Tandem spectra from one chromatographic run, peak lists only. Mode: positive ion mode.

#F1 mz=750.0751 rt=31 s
m/z (Th): 129.0511 130.1546 131.0553 190.9823 204.0838 206.9600 212.8944 243.9402 253.9723 373.9675 435.0085 454.3820 507.8393 535.3740 540.0211 542.9485 558.0247 559.5244 610.1315 613.0569 621.9821 622.0380 623.0369 633.0577 636.4822 644.0126 684.9167 701.9926
RelativeIntensity: 100 5 7 6 6 6 6 5 8 10 6 6 8 6 8 5 14 5 6 6 8 49 15 5 10 11 8 5

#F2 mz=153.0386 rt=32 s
m/z (Th): 134.9431 136.0133 153.0369
RelativeIntensity: 7 10 100

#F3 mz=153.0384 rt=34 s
m/z (Th): 91.0538 110.0346 136.0107 136.0428 137.0194 153.0399
RelativeIntensity: 4 5 9 11 5 100

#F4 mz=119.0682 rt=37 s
m/z (Th): 108.9556
RelativeIntensity: 100

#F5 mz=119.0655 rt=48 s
m/z (Th): 78.9831
RelativeIntensity: 100

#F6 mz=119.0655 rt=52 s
m/z (Th): 87.0469 89.0579 96.9950 101.0773 102.0166 102.0878 102.9498
RelativeIntensity: 79 46 100 37 73 54 48

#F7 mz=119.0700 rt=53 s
m/z (Th): 91.0216 96.9952
RelativeIntensity: 100 96

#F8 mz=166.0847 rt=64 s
m/z (Th): 84.9586 93.0692 107.0500 118.9382 120.0792 121.0826 131.0463 149.0664 166.0837
RelativeIntensity: 11 2 2 2 100 3 3 3 46

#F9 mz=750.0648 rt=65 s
m/z (Th): 129.0530 130.0506 130.9896 210.9162 225.8577 229.9169 330.1130 540.0178 573.6943 602.0090 620.4055 622.0078 646.0205 648.8246 660.9034 705.9847 707.9551 723.9810 729.9235
RelativeIntensity: 100 20 7 5 6 10 5 11 5 5 10 5 6 9 5 14 5 6 11

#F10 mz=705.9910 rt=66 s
m/z (Th): 82.9434 151.0773 292.9792 371.9587 395.0764 398.7750 435.0617 436.9890 455.9761 503.0169 518.0056 537.9907 562.0027 582.0142 602.0248 603.0219 629.7226 639.7195 644.0110 644.9985 645.7031 646.8005 657.9982 659.9701 665.9860 673.6982 688.3848 705.9865
RelativeIntensity: 17 9 7 7 11 8 7 9 6 10 7 7 9 10 20 8 10 6 100 16 7 9 6 6 8 8 13 87

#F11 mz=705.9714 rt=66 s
m/z (Th): 84.9104 86.9098 126.0295 171.9497 247.1911 247.9332 275.0665 285.0069 300.9790 312.9413 347.9648 391.9716 444.4294 446.1696 451.4583 553.9578 602.0188 602.0637 603.0261 622.0322 623.0184 633.8890 638.4720 643.6530 644.0099 645.0115 685.9772 705.9772
RelativeIntensity: 15 6 6 8 7 7 7 7 8 7 7 6 6 8 9 7 22 10 10 13 6 8 6 10 100 24 6 95

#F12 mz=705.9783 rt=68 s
m/z (Th): 80.9446 176.0348 252.9297 285.9470 331.9563 393.9414 397.0207 421.9174 436.9850 477.0106 519.6340 583.9346 601.9773 602.0183 621.8105 622.0236 637.9514 643.7689 644.0075 645.0318 672.0086 681.8768 685.9608 686.9632 705.9803
RelativeIntensity: 6 6 8 8 6 5 7 6 5 7 9 8 6 9 11 5 8 5 100 24 7 5 7 6 72

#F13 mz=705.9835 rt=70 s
m/z (Th): 245.9580 258.1130 262.9205 265.9391 308.9340 329.1865 371.9695 418.0357 435.9789 495.9548 518.0121 521.9883 579.6249 586.2046 593.9475 601.8794 602.0201 603.0302 612.1981 620.0023 631.2905 635.2149 641.2107 644.0080 645.0162 645.9385 704.1561 705.9864
RelativeIntensity: 6 5 7 4 5 5 7 6 14 5 5 8 6 4 5 6 19 8 5 4 6 5 8 100 18 5 5 51

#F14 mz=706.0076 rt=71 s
m/z (Th): 83.0192 166.9599 191.0725 249.9607 252.9313 272.9370 409.0338 437.0293 438.1661 464.4183 471.9010 518.9888 521.9808 556.0627 561.9557 564.4930 602.0192 603.0201 643.9256 644.0118 645.0145 646.0074 647.0084 655.0637 662.1417 677.9871 685.9745 686.9788
RelativeIntensity: 5 8 8 6 6 4 5 4 5 4 5 4 8 5 4 5 12 5 7 100 13 4 4 5 4 5 4 4

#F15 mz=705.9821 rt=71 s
m/z (Th): 87.0914 188.9801 217.8996 266.9951 267.9439 289.0131 317.8913 331.9450 373.9624 393.9736 416.9716 462.7125 485.9866 492.9742 519.9562 540.8293 545.7189 546.4094 553.9914 567.9896 576.8890 602.0261 603.0373 644.0087 645.0050 683.6932 685.9734 705.9879
RelativeIntensity: 7 6 6 6 7 8 8 5 5 5 5 6 7 5 7 7 5 5 6 6 7 28 5 100 20 5 10 70

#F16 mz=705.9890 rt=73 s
m/z (Th): 86.0929 224.9377 224.9583 263.9807 337.0028 351.9544 398.9587 438.9722 466.6819 474.0055 476.9636 490.0034 538.0175 538.7415 541.0027 541.9069 562.0432 602.0252 602.0545 621.1534 643.8513 644.0112 645.0121 657.9673 661.9969 685.9745 686.0272 705.9848
RelativeIntensity: 4 3 4 4 4 5 4 4 5 4 5 4 5 4 4 4 6 14 8 5 6 100 16 4 4 4 4 73

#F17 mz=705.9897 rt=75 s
m/z (Th): 168.0043 226.9319 246.9187 248.9775 279.9612 288.9407 290.9376 292.9261 309.9493 371.9707 391.9126 391.9734 395.9014 522.8766 535.0880 546.7972 582.0209 592.9641 602.0231 619.7266 644.0135 644.9365 645.0160 645.7067 665.9613 705.9825
RelativeIntensity: 6 6 4 8 5 7 5 5 6 5 7 7 6 7 5 6 7 7 11 4 100 5 27 5 6 87

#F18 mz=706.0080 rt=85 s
m/z (Th): 205.9936 206.9327 207.9574 254.9335 285.9434 311.9413 358.9114 371.9492 392.9689 395.0085 421.9252 433.9897 446.9459 449.2427 541.9991 573.9423 579.9882 581.9892 582.0199 586.4437 602.0288 622.0366 644.0149 644.9952 645.0280 645.9586 672.7453 689.8431
RelativeIntensity: 8 7 9 11 6 6 6 5 10 6 10 6 7 10 6 7 6 9 9 9 21 7 100 6 5 8 9 6

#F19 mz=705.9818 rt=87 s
m/z (Th): 125.9842 187.9591 236.9668 276.0144 394.3062 408.8302 457.8287 501.2039 540.0497 556.9166 582.0178 602.0175 602.2642 622.0178 634.7903 640.1354 643.9202 644.0141 645.0134 646.0126 685.5912 697.9932 705.9806
RelativeIntensity: 8 4 4 4 6 4 8 4 4 4 6 9 6 10 6 6 4 100 11 4 4 5 92

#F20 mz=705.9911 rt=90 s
m/z (Th): 80.9453 222.9601 346.9117 352.9405 418.9770 459.9731 482.7374 490.8697 511.9025 519.7272 522.8251 525.8995 557.7307 582.0038 583.0264 602.0276 603.0540 604.6378 643.8649 644.0159 645.0054 685.9748
RelativeIntensity: 7 5 6 7 6 7 6 6 6 6 4 4 6 6 5 9 11 7 6 100 22 7

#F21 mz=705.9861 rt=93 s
m/z (Th): 212.9655 242.9290 254.9234 290.9503 292.9227 311.9502 353.9318 371.9644 373.9645 449.1516 455.9872 458.9715 540.0062 551.9672 582.0178 584.8293 588.8768 601.8970 602.0222 603.0227 613.9638 617.9631 644.0086 645.0087 656.0018 700.0356 702.8403 705.9773
RelativeIntensity: 6 6 11 11 7 7 6 11 9 7 9 7 8 6 5 7 8 7 59 5 9 6 100 17 6 6 7 89

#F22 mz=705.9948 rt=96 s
m/z (Th): 84.0811 86.9079 225.9589 274.9124 316.9244 334.9502 398.1766 403.9220 414.8581 433.9260 435.9922 476.9549 480.9729 493.9967 519.1649 538.0107 538.0649 540.0092 541.0048 562.0207 570.9050 573.9601 601.9172 602.0179 603.0096 644.0106 645.0079 703.9810
RelativeIntensity: 7 7 6 8 7 7 8 7 13 6 10 5 7 7 9 5 8 6 6 7 7 6 8 19 6 100 14 6

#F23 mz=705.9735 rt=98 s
m/z (Th): 84.0800 114.9771 170.9646 224.1293 244.9219 276.2317 285.9504 309.0432 309.9442 311.9445 461.6627 515.4730 538.8766 574.2375 587.8543 602.0193 615.1844 627.0851 643.8716 644.0116 645.0105 646.9854 647.0297 662.7592 663.0495 685.9723 688.0076 705.9793
RelativeIntensity: 4 5 4 5 4 4 4 3 4 4 4 5 3 3 4 15 6 3 3 100 7 3 4 4 4 10 4 50

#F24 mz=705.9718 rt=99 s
m/z (Th): 84.9614 205.9713 212.9800 288.9187 312.9773 409.7880 414.1559 441.1970 478.7863 519.9924 552.6567 558.0193 582.0112 590.3010 592.8366 602.0201 603.0292 608.9736 609.8879 627.4198 644.0080 645.0258 646.0179 677.9787 685.9692 689.9901 703.2836 705.9781
RelativeIntensity: 3 6 4 4 5 6 3 5 5 3 5 3 5 4 6 22 5 4 4 5 100 10 7 4 8 4 4 65

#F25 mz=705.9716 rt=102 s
m/z (Th): 82.9400 254.9197 290.9227 307.9447 311.9419 365.1331 371.9612 373.9637 432.8318 434.9648 538.0070 557.7465 593.6766 602.0096 622.0267 623.3369 624.4954 638.9998 644.0087 644.7423 644.9785 645.0354 648.3984 670.1965 674.3073 680.0305 703.9850 705.9809
RelativeIntensity: 9 5 4 5 4 7 5 4 4 5 4 4 6 12 14 6 5 7 100 4 8 7 6 5 5 6 7 87

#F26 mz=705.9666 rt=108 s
m/z (Th): 216.9088 226.9101 275.9327 298.8737 316.8804 323.2674 333.9446 358.9540 384.0235 419.7900 468.9455 475.9967 523.1507 540.9749 551.1437 582.0172 583.0207 602.0203 603.0253 622.0142 623.9808 644.0060 645.0037 646.0253 656.3394 669.4020 684.9218 687.8691
RelativeIntensity: 8 6 7 7 9 7 8 6 6 6 8 7 5 5 5 11 10 18 11 8 10 100 20 10 6 6 6 7

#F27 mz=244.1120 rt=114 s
m/z (Th): 82.0638 140.9939 151.0070 159.9691 191.9426 198.9542 202.9866 244.1113
RelativeIntensity: 39 42 23 37 33 20 44 100

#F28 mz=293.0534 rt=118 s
m/z (Th): 100.9914 118.9378 129.1004 136.0778 145.0155 145.0783 159.0271 159.0495 159.0878 163.0247 177.0440 195.0589 195.1252 203.0502 204.0577 216.9577 221.0699 234.1699 239.0790 246.1000 247.0495 248.0415 259.0497 265.0588 266.0547 267.0668 281.9115 291.0987
RelativeIntensity: 8 4 5 5 6 6 10 6 6 6 14 14 8 5 6 8 5 8 5 5 38 8 6 100 6 5 8 5

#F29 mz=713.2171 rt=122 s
m/z (Th): 87.0457 161.0181 216.1416 226.9159 227.0753 253.0643 263.0360 279.0650 308.1280 357.0553 413.9680 483.1411 484.1414 507.0836 508.1483 535.0355 535.0861 536.0696 539.1041 553.2789 569.0499 573.0640 586.1769 602.0246 609.2094 611.0231 713.2253
RelativeIntensity: 7 8 6 5 7 100 9 5 6 7 4 30 20 10 7 10 7 5 4 8 7 6 5 5 7 6 35

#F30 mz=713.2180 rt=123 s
m/z (Th): 125.0945 209.0284 220.0243 242.8429 253.0648 254.0702 288.9263 301.0194 321.0500 393.4831 435.9572 450.8656 483.1418 484.1328 493.9351 494.9686 505.3431 520.7997 531.0191 539.0331 555.1278 557.8954 582.0064 596.2169 598.6468 681.9245 711.2377 713.2162
RelativeIntensity: 11 10 7 7 100 8 6 8 7 10 8 7 50 6 8 12 7 6 6 10 13 10 7 8 8 6 15 43

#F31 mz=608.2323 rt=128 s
m/z (Th): 126.0558 128.0677 138.0533 139.0637 146.0831 151.0560 167.0794 168.0639 170.0805 171.0821 182.0458 186.0798 188.0371 188.0903 206.1045 218.0661 219.0635 228.0635 289.1478 337.9899 353.1591 403.1316 421.1516 423.1508 496.6941 550.2296 590.2297 608.2276
RelativeIntensity: 21 10 97 13 19 12 11 64 37 12 35 11 14 100 27 15 23 10 10 10 10 94 18 15 22 17 14 22

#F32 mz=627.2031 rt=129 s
m/z (Th): 140.0010 146.0135 182.0405 183.9514 201.0824 227.9830 247.9341 265.9445 271.9308 290.0038 296.1599 310.2029 333.9397 358.0458 363.0623 373.9829 400.1016 403.1220 410.2198 418.9554 518.6767 519.1754 528.1817 617.7857 622.0294 623.0369 624.0332 625.0450
RelativeIntensity: 3 5 5 3 3 3 8 3 3 4 3 3 3 3 4 4 4 5 4 4 5 3 4 3 9 13 100 14

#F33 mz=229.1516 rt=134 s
m/z (Th): 86.0936 100.0732 105.9279 107.0432 109.0628 116.0688 117.0697 123.0725 126.0747 135.0361 137.0569 145.9371 147.1092 151.0755 155.0690 163.9415 164.0606 169.0851 169.1621 179.0613 193.0867 197.0565 198.1294 203.8838 205.0096 211.0898 229.1535
RelativeIntensity: 34 4 5 7 5 100 13 5 6 5 5 4 5 3 12 7 9 19 5 8 5 4 7 5 5 9 90

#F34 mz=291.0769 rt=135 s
m/z (Th): 115.9540 116.9657 123.0858 132.0662 133.0099 138.9982 160.9928 172.9419 177.0451 187.1443 189.0393 192.0064 195.0519 195.0763 203.0558 207.0521 213.0492 221.0647 222.0179 222.0715 231.0838 249.0384 265.0946 273.1780 289.0527 289.0889 289.1795 291.0808
RelativeIntensity: 4 4 4 5 3 4 4 4 8 4 4 5 6 6 5 7 4 6 3 5 7 4 13 5 10 46 8 100

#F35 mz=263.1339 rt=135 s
m/z (Th): 261.0974 261.1296 263.1341
RelativeIntensity: 4 100 19

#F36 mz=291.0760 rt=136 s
m/z (Th): 83.0590 107.0587 128.9874 133.0168 144.1026 151.0283 155.0773 159.0276 163.0234 177.0422 181.0390 195.0513 211.0926 214.9542 221.0669 231.0746 233.0729 247.0827 249.0371 251.0796 264.1496 265.0965 266.1006 275.1005 288.2126 289.0881
RelativeIntensity: 3 2 2 11 3 4 3 6 4 11 2 5 4 2 17 6 5 6 3 7 2 8 2 2 3 100

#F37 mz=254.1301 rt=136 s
m/z (Th): 87.0432 89.0584 90.0616 103.0375 103.0753 104.0402 107.0701 119.0688 121.0838 131.0688 133.0841 134.0891 147.0640 148.0678 151.0944 163.0941 177.1107 191.0892 195.1223 207.1208 208.1245 235.1174 239.1470 254.1293
RelativeIntensity: 18 67 3 100 3 6 3 7 31 38 71 6 13 2 9 6 7 4 4 65 7 20 26 7

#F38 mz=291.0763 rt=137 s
m/z (Th): 115.0070 115.9333 133.0194 145.0076 159.0287 177.0388 181.0368 195.0508 207.0506 207.1863 218.0195 219.0332 221.0661 231.0809 232.0901 233.0666 239.0802 244.1325 247.0682 259.0647 265.0862 289.0883 289.1606 291.0806
RelativeIntensity: 8 4 3 3 6 6 3 4 5 4 2 2 5 6 2 3 4 2 2 2 3 100 2 75

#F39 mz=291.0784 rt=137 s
m/z (Th): 133.0137 159.0357 163.0333 167.0717 177.0408 189.0371 203.0577 221.0680 231.0798 260.1277 265.0951 266.1027 289.0873 291.0804
RelativeIntensity: 6 2 2 3 5 4 3 7 8 3 3 2 100 40

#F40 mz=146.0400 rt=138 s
m/z (Th): 84.9593 100.9928 104.0305 105.0736 113.0363 117.0177 117.0367 118.9996 123.0360 124.0064 125.0231 126.0421 133.0152 133.0314 135.0479 136.9502 141.0484 142.0371 143.0319 146.0395
RelativeIntensity: 3 4 5 4 13 5 5 3 4 3 3 22 2 11 11 4 4 3 5 100

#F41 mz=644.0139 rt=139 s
m/z (Th): 145.0494 191.1393 215.0557 248.0586 295.0090 308.9823 311.0598 319.0154 360.2140 366.9652 378.1635 379.0933 411.1089 446.8478 466.0187 503.1459 511.5786 567.8530 602.0208 604.0229 611.6651 634.0826 637.9852 641.0074 641.2692 641.5037 642.0074 644.0115
RelativeIntensity: 7 5 5 9 6 5 7 5 5 5 7 5 8 5 6 7 6 5 21 5 8 5 5 33 5 15 10 100

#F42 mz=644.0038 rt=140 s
m/z (Th): 86.0969 125.0662 168.0672 186.0778 186.9754 196.0235 255.0623 259.0695 263.0474 275.0378 275.1359 298.9581 332.1824 376.0641 391.3323 398.2289 416.0324 432.9601 441.4457 462.7438 538.0054 550.9553 561.0002 597.3306 602.0188 641.0055 641.5050 644.0099
RelativeIntensity: 6 9 8 7 7 7 7 6 6 6 9 8 7 6 9 7 6 7 9 9 7 7 6 6 16 20 27 100

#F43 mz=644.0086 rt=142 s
m/z (Th): 204.0843 257.1054 273.1647 289.9301 329.0634 329.9720 334.1107 348.1881 382.6921 392.1733 393.9679 399.0226 407.2502 408.4051 415.9635 417.0547 465.2327 465.5359 541.9896 554.0883 583.1405 602.0206 623.0823 632.8174 635.8763 640.9861 641.5057 644.0034
RelativeIntensity: 5 5 6 6 5 6 5 7 6 6 6 6 6 7 5 5 5 5 5 6 5 8 5 5 5 23 5 100

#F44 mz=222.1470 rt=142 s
m/z (Th): 117.0543 122.0925 134.9372 135.0424 141.0499 165.0529 178.1087 182.0728 201.8887 206.0905 222.1467
RelativeIntensity: 12 14 10 6 11 6 7 12 6 5 100

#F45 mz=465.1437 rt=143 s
m/z (Th): 99.9816 111.0778 158.0663 183.2249 208.0790 209.0497 225.0064 237.1199 243.1196 252.9818 267.0451 270.9201 271.0259 272.0931 280.8916 287.1466 295.0742 297.1336 318.8831 367.0531 367.1120 372.8686 377.9692 380.0251 404.0807 417.1264 429.5114 463.1201
RelativeIntensity: 79 74 47 97 61 71 71 84 63 53 45 53 68 100 58 92 66 63 58 63 53 55 74 66 63 71 63 63

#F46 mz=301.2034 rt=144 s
m/z (Th): 89.0588 90.0615 133.0845 177.1105 195.1213 239.1478 283.1732 284.1774
RelativeIntensity: 29 2 27 16 2 2 100 9

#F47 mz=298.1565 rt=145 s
m/z (Th): 87.0427 89.0585 103.0375 103.0735 104.0420 107.0685 119.0688 131.0683 133.0841 134.0869 147.0636 163.0954 165.1099 175.0940 177.1102 178.1140 191.0904 195.1196 207.1210 221.1370 235.1148 239.1475 251.1462 252.1479 269.1566 279.1426 283.1732 298.1568
RelativeIntensity: 17 75 100 6 5 3 3 29 55 4 16 12 9 17 35 3 8 3 5 2 4 4 21 3 8 8 43 5

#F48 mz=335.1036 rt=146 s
m/z (Th): 107.0820 115.0045 133.0145 143.0635 145.0154 151.0215 159.0343 161.0673 163.0263 177.0434 189.0416 195.0499 203.0583 205.0370 207.0569 221.0655 225.0586 233.0681 247.0840 251.0788 254.0515 265.0997 277.1012 291.1054 292.0736 317.0919 333.1141 335.1036
RelativeIntensity: 1 2 2 1 3 1 5 1 4 3 6 2 3 1 3 3 2 7 4 10 1 4 6 1 1 2 19 100

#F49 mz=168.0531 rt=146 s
m/z (Th): 84.9599 85.0081 100.9849 110.0291 113.0352 117.0378 118.0269 118.9989 120.0261 122.0402 124.9884 126.0423 133.0162 133.0314 135.0477 139.0511 140.8492 142.0085 142.0408 143.9959 145.0167 146.0409 148.0560 149.0608 150.9920 155.0458 162.0085 168.0536
RelativeIntensity: 1 1 1 1 1 2 1 1 1 1 1 15 1 1 2 20 1 1 1 1 2 5 8 1 1 4 1 100

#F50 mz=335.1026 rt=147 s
m/z (Th): 163.0263 177.0400 189.0432 207.0533 221.0677 233.0659 251.0775 275.1081 276.1092 277.0931 333.1130 335.1038
RelativeIntensity: 4 2 2 2 4 6 6 12 2 5 100 80

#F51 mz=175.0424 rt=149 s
m/z (Th): 89.0586 104.0250 124.8876 128.1053 129.1136 133.0201 133.0383 146.0110 146.0380 155.0507 175.0439
RelativeIntensity: 4 6 5 4 9 5 20 5 14 27 100

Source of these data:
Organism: Homo sapiens
Mass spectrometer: maXis
Study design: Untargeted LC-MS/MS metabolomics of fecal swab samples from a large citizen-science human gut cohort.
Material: feces
Extract: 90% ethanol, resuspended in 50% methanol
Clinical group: unhealthy (not otherwise specified)
Project: AmericanGut3K dataset
Tags: Fecal
